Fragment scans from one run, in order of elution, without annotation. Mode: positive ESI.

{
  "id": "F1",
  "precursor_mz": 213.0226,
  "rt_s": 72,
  "ms2": [[137.0009, 100], [146.0057, 52], [176.0076, 24], [97.9945, 24], [116.0045, 19], [106.9987, 16], [137.9961, 9], [110.9967, 6], [97.0324, 5], [135.0528, 5]]
}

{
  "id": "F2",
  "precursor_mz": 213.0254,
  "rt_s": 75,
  "ms2": [[137.0008, 100], [146.0062, 42], [97.9933, 40], [106.9988, 36], [176.0100, 25], [116.0039, 13], [173.0347, 9], [137.0787, 9], [125.9842, 9], [136.0554, 9]]
}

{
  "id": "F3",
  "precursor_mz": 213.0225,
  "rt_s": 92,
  "ms2": [[137.0009, 100], [146.0065, 39], [97.9935, 30], [106.9980, 22], [116.0033, 21], [176.0078, 20], [135.0516, 19], [173.0897, 8], [134.0319, 8], [147.0004, 8]]
}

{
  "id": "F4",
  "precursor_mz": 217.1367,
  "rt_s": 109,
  "ms2": [[137.0005, 100], [146.0064, 74], [134.9555, 31], [147.0050, 25], [176.0112, 22], [97.9947, 20], [138.9990, 18], [107.0006, 17], [116.0042, 16], [177.0028, 16]]
}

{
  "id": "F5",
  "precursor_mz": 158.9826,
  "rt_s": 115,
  "ms2": [[106.9982, 100], [97.9942, 63], [116.0042, 56], [136.9989, 36], [146.0046, 29], [147.0018, 24], [117.0001, 19], [107.9968, 15], [98.9899, 15], [125.0122, 10]]
}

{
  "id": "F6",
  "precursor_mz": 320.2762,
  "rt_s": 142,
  "ms2": [[162.9735, 100], [240.9867, 45], [163.9739, 23], [180.9833, 19], [160.9041, 10], [222.1514, 10], [173.1210, 9], [168.0242, 8], [242.8971, 8], [164.9683, 8]]
}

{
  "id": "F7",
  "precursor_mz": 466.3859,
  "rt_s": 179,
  "ms2": [[412.2823, 100], [430.2919, 55], [413.2942, 29], [431.2961, 24], [338.2572, 18], [449.3148, 13], [337.2520, 13], [432.2928, 12], [448.3043, 11], [414.2802, 10]]
}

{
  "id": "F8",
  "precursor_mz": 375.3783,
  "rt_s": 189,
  "ms2": [[270.2426, 100], [271.2484, 14], [250.1240, 10], [213.0833, 9], [243.9838, 9], [144.9833, 9], [165.1270, 9], [277.1844, 9], [146.9935, 8], [324.6604, 8]]
}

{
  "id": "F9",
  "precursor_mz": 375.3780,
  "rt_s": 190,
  "ms2": [[270.2426, 100], [271.2451, 36], [226.2156, 13], [272.2418, 10], [247.2179, 9], [113.0459, 9], [150.9477, 9], [149.0612, 8], [239.0631, 8], [325.6542, 8]]
}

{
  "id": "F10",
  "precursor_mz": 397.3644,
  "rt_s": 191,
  "ms2": [[165.1294, 100], [253.1291, 94], [137.0576, 92], [341.1143, 89], [212.9903, 85], [280.1242, 84], [314.0836, 82], [197.1201, 79], [211.1297, 79], [352.0471, 79]]
}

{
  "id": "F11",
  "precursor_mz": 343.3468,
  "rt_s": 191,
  "ms2": [[240.2320, 100], [241.2340, 19], [240.2665, 7], [183.1744, 4], [263.1252, 4], [312.1925, 3], [166.1678, 3], [96.0896, 3], [168.8480, 3], [151.0553, 3]]
}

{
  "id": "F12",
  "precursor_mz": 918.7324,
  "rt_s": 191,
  "ms2": [[369.2750, 100], [511.3541, 37], [512.3400, 33], [497.3297, 29], [370.2826, 27], [104.1061, 27], [262.1495, 26], [427.1837, 26], [741.1006, 26], [223.1847, 25]]
}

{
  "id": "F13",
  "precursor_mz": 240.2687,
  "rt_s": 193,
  "ms2": [[162.9722, 100], [180.9837, 23], [163.0365, 6], [201.1669, 6], [134.9456, 6], [143.0226, 6], [96.0857, 6], [181.1258, 6], [225.1482, 6], [134.9849, 5]]
}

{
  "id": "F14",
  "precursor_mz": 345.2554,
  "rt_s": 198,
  "ms2": [[240.2319, 100], [343.1874, 22], [343.2931, 18], [241.2348, 17], [183.1682, 6], [267.1092, 6], [279.0960, 6], [229.1162, 5], [328.1946, 5], [173.1287, 5]]
}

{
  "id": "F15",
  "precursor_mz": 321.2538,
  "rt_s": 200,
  "ms2": [[162.9720, 100], [240.9871, 44], [180.9836, 18], [163.9729, 17], [164.9691, 12], [239.1800, 10], [305.2009, 10], [151.1066, 9], [267.0797, 9], [147.8197, 8]]
}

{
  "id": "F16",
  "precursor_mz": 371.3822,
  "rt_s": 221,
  "ms2": [[268.2629, 100], [269.2642, 23], [175.9574, 4], [268.1929, 4], [328.1941, 4], [211.2083, 4], [268.0528, 3], [271.2379, 3], [89.9011, 3], [107.0854, 3]]
}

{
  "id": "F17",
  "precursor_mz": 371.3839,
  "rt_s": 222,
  "ms2": [[268.2632, 100], [269.2653, 17], [270.2686, 4], [293.2101, 2], [214.9158, 2], [211.2090, 2], [310.9416, 2], [329.2126, 1], [259.1516, 1], [295.1789, 1]]
}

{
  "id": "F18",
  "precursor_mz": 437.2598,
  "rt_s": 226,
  "ms2": [[377.1144, 100], [91.0539, 94], [339.2823, 90], [222.0887, 85], [215.0629, 84], [396.3997, 84], [421.2440, 82], [351.2368, 79], [349.7354, 78], [416.2634, 78]]
}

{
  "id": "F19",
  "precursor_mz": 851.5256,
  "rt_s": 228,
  "ms2": [[437.1919, 100], [439.1996, 26], [438.1937, 20], [200.9551, 8], [441.2492, 8], [386.3685, 8], [621.1467, 8], [584.9619, 7], [591.1154, 7], [499.1861, 7]]
}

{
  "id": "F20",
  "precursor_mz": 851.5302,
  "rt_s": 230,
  "ms2": [[437.1906, 100], [438.1956, 51], [439.2010, 14], [437.1222, 9], [156.0934, 9], [243.1479, 8], [575.3940, 8], [744.7177, 8], [249.1174, 8], [403.1282, 8]]
}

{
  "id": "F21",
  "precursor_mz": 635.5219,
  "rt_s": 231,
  "ms2": [[329.2077, 100], [330.2140, 19], [437.1956, 16], [327.1913, 15], [559.2568, 14], [198.2028, 10], [420.8564, 10], [345.1804, 9], [265.1222, 8], [426.6819, 8]]
}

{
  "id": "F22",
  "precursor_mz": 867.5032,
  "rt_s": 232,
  "ms2": [[453.1681, 100], [454.1713, 28], [455.1679, 17], [437.1891, 7], [451.3398, 4], [357.1853, 3], [791.9776, 3], [411.2811, 3], [820.3246, 3], [438.1841, 3]]
}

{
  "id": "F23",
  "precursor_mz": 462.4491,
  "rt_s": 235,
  "ms2": [[430.3504, 100], [392.1232, 43], [310.0862, 41], [379.1465, 40], [389.2179, 39], [125.0298, 39], [417.1820, 39], [236.1524, 37], [173.1365, 36], [179.0785, 36]]
}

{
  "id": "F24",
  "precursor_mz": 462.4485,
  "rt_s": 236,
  "ms2": [[430.3500, 100], [248.1481, 59], [427.2397, 54], [236.1460, 46], [362.1216, 43], [459.3112, 43], [398.1616, 42], [409.0883, 42], [163.1535, 41], [219.0978, 40]]
}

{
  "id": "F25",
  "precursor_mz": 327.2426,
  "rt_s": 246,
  "ms2": [[325.1727, 100], [285.2811, 85], [156.0988, 80], [116.9686, 75], [192.1506, 72], [307.2267, 71], [194.2002, 70], [170.9597, 66], [208.0616, 66], [210.1422, 65]]
}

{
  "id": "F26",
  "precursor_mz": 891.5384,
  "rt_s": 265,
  "ms2": [[559.1481, 100], [133.9811, 87], [762.3523, 74], [763.3523, 72], [557.2900, 70], [529.1281, 69], [560.1422, 63], [666.1568, 63], [569.2944, 59], [672.3214, 58]]
}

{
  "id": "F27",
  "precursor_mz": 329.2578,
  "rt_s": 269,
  "ms2": [[327.1927, 100], [131.1125, 21], [141.0706, 18], [276.1616, 17], [309.0116, 17], [327.1429, 16], [151.0798, 15], [297.7157, 15], [311.0393, 15], [149.1269, 15]]
}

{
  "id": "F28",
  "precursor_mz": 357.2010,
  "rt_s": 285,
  "ms2": [[313.1838, 100], [307.1282, 98], [305.0635, 95], [349.2071, 95], [298.0723, 93], [327.9130, 93], [301.0345, 89], [135.1189, 88], [310.2190, 88], [279.1588, 86]]
}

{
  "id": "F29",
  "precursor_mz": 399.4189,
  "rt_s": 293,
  "ms2": [[296.2939, 100], [357.1469, 25], [297.2959, 22], [358.1539, 7], [375.1637, 6], [162.9780, 5], [165.9385, 5], [296.1996, 5], [376.1029, 4], [295.2516, 4]]
}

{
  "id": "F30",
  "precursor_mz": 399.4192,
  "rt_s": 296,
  "ms2": [[296.2947, 100], [297.2997, 21], [357.1488, 7], [319.1828, 3], [298.3015, 3], [358.1523, 2], [289.8939, 2], [127.1482, 2], [360.1815, 2], [165.0859, 2]]
}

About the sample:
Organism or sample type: Cyanobacteria
MS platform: maXis
Preparation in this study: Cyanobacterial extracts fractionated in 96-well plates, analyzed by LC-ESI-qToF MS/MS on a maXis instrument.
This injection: method: LC-ESI-qToF MS/MS, maXis
Dataset: Cyanobacteria
